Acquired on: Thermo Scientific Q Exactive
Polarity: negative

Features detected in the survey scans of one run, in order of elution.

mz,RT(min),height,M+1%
213.015,3.97,8.0e4,-
341.270,3.97,6.2e4,-
145.051,3.97,4.0e4,-
145.087,3.98,9.2e4,-
162.056,3.99,3.1e5,-
110.976,3.99,1.1e5,-
328.109,3.99,6.0e4,-
401.088,3.99,5.6e4,-
147.012,3.99,5.5e4,-
196.025,3.99,5.0e4,-
133.992,3.99,4.6e4,-
395.389,3.99,4.4e4,-
309.280,3.99,4.4e4,-
313.239,3.99,4.3e4,-
337.206,3.99,4.1e4,-
147.056,3.99,3.6e4,-
214.109,4.00,2.1e5,-
421.227,4.00,1.7e5,23
512.268,4.00,1.4e5,29
187.098,4.00,1.1e5,-
309.174,4.00,1.1e5,-
108.022,4.00,1.1e5,-
107.050,4.00,1.0e5,-
391.289,4.00,7.4e4,-
279.164,4.00,6.4e4,-
329.153,4.00,6.1e4,-
249.088,4.00,6.1e4,-
365.118,4.00,5.4e4,-
243.054,4.00,4.9e4,-
215.051,4.00,4.4e4,-
123.045,4.00,4.2e4,-
213.964,4.00,4.2e4,-
321.211,4.00,4.1e4,-
138.092,4.00,3.8e4,-
297.244,4.01,4.2e5,20
132.082,4.01,2.2e5,11
248.973,4.01,2.2e5,-
293.179,4.01,1.6e5,-
327.077,4.01,1.5e5,-
365.247,4.01,1.5e5,19
215.119,4.01,1.1e5,-
257.240,4.01,9.8e4,-
173.004,4.01,8.9e4,-
161.036,4.01,8.5e4,-
248.080,4.01,7.8e4,-
241.039,4.01,7.0e4,-
108.046,4.01,6.8e4,-
181.992,4.01,6.6e4,-
353.201,4.01,6.5e4,-
372.304,4.01,6.4e4,-
205.062,4.01,5.2e4,-
135.945,4.01,4.5e4,-
162.002,4.01,4.2e4,-
393.278,4.02,2.3e5,22
185.155,4.02,2.3e5,-
136.040,4.02,2.1e5,-
203.083,4.02,1.9e5,-
84.009,4.02,1.3e5,-
295.228,4.02,1.2e5,-
191.979,4.02,9.9e4,-
143.061,4.02,9.3e4,-
300.114,4.02,9.1e4,26
248.033,4.02,8.3e4,-
150.056,4.02,7.2e4,-
141.046,4.02,5.5e4,-
463.283,4.02,5.4e4,-
319.241,4.02,4.4e4,-
283.228,4.02,4.2e4,-
146.025,4.04,4.2e5,8
217.062,4.04,4.1e5,-
173.072,4.04,2.8e5,-
90.019,4.04,2.1e5,-
97.965,4.04,1.6e5,-
118.030,4.04,1.3e5,-
201.103,4.04,9.2e4,-
144.035,4.04,6.2e4,-
131.071,4.04,6.2e4,-
117.046,4.04,5.7e4,-
212.129,4.04,5.3e4,-
254.070,4.04,5.0e4,-
99.962,4.04,5.0e4,-
291.210,4.04,4.9e4,-
255.197,4.04,4.2e4,-
170.051,4.04,4.2e4,-
117.983,4.04,4.1e4,-
146.061,4.07,3.8e5,-
254.023,4.07,3.0e5,-
162.020,4.07,2.3e5,-
409.093,4.07,1.7e5,-
299.260,4.07,1.5e5,-
165.019,4.07,1.4e5,-
158.127,4.07,1.3e5,-
200.093,4.07,1.1e5,-
149.061,4.07,1.1e5,-
369.068,4.07,1.0e5,-
131.038,4.07,1.0e5,-
187.055,4.07,7.0e4,-
257.052,4.07,7.0e4,-
311.223,4.07,6.4e4,-
118.066,4.07,6.2e4,-
189.067,4.07,4.8e4,-
214.072,4.09,3.9e5,-
219.078,4.09,3.2e5,-
329.483,4.09,3.1e5,-
328.485,4.09,2.8e5,-
116.051,4.09,2.7e5,-
195.089,4.09,2.7e5,-
250.049,4.09,2.5e5,-
255.054,4.09,2.3e5,-
313.095,4.09,2.3e5,-
93.035,4.09,2.2e5,-
106.923,4.09,2.1e5,-
354.986,4.09,1.9e5,-
217.042,4.09,1.7e5,-
108.920,4.09,1.7e5,-
355.985,4.09,1.6e5,-
196.062,4.09,1.6e5,-
156.030,4.09,1.6e5,-
271.228,4.09,1.5e5,-
283.097,4.09,1.5e5,-
229.044,4.09,1.4e5,-
124.040,4.09,1.4e5,-
331.480,4.09,1.3e5,-
233.003,4.09,1.3e5,-
327.486,4.09,1.3e5,-
188.035,4.09,1.2e5,-
165.056,4.09,1.1e5,-
127.943,4.09,1.0e5,-
91.967,4.09,1.0e5,-
279.099,4.09,9.5e4,-
213.150,4.09,9.0e4,-
128.072,4.09,8.6e4,-
267.091,4.09,8.6e4,-
170.046,4.09,7.1e4,-
199.134,4.09,7.0e4,-
181.073,4.09,7.0e4,-
155.083,4.09,6.9e4,-
243.028,4.09,6.8e4,-
209.046,4.09,6.2e4,-
110.917,4.09,6.1e4,-
283.192,4.09,5.8e4,-
351.219,4.09,5.5e4,-
285.207,4.09,5.5e4,-
187.134,4.09,4.9e4,-
407.989,4.09,4.5e4,-
125.036,4.09,4.2e4,-
92.051,4.09,4.1e4,-
248.980,4.12,4.1e5,-
301.983,4.12,3.5e5,-
330.482,4.12,2.9e5,-
247.120,4.12,2.7e5,-
303.980,4.12,2.7e5,-
250.977,4.12,2.6e5,-
199.970,4.12,2.5e5,-
462.990,4.12,2.4e5,26
246.983,4.12,2.3e5,-
356.983,4.12,2.2e5,-
165.078,4.12,1.7e5,-
154.051,4.12,1.5e5,-
299.986,4.12,1.4e5,-
305.977,4.12,9.6e4,-
263.115,4.12,9.3e4,-
357.982,4.12,9.2e4,-
766.540,4.12,8.9e4,52
409.987,4.12,8.8e4,-
183.041,4.12,8.6e4,-
358.980,4.12,8.4e4,-
140.035,4.12,8.2e4,-
137.083,4.12,7.6e4,-
324.136,4.12,7.4e4,-
299.092,4.12,7.2e4,-
252.974,4.12,6.9e4,-
515.993,4.12,6.8e4,-
489.491,4.12,5.0e4,-
411.984,4.12,5.0e4,-
517.990,4.12,4.8e4,-
277.156,4.12,4.5e4,-
816.532,4.14,6.4e4,43
844.564,4.14,6.2e4,45
738.509,4.14,4.3e4,-
342.080,4.16,8.0e4,-
868.607,4.16,4.4e4,-
193.108,4.19,6.8e4,-
172.958,4.19,5.4e4,-
96.977,4.19,5.3e4,-
208.935,4.22,3.9e5,-
187.051,4.22,1.7e5,-
210.932,4.22,1.7e5,-
95.980,4.22,8.5e4,-
250.982,4.22,6.5e4,-
132.900,4.22,5.3e4,-
194.906,4.22,4.9e4,-
209.934,4.22,4.3e4,-
131.091,4.22,4.1e4,-
99.009,4.22,3.9e4,-
165.041,4.22,3.6e4,-
136.892,4.24,3.2e5,-
135.895,4.24,1.2e5,-
312.909,4.24,1.1e5,23
132.057,4.24,5.6e4,-
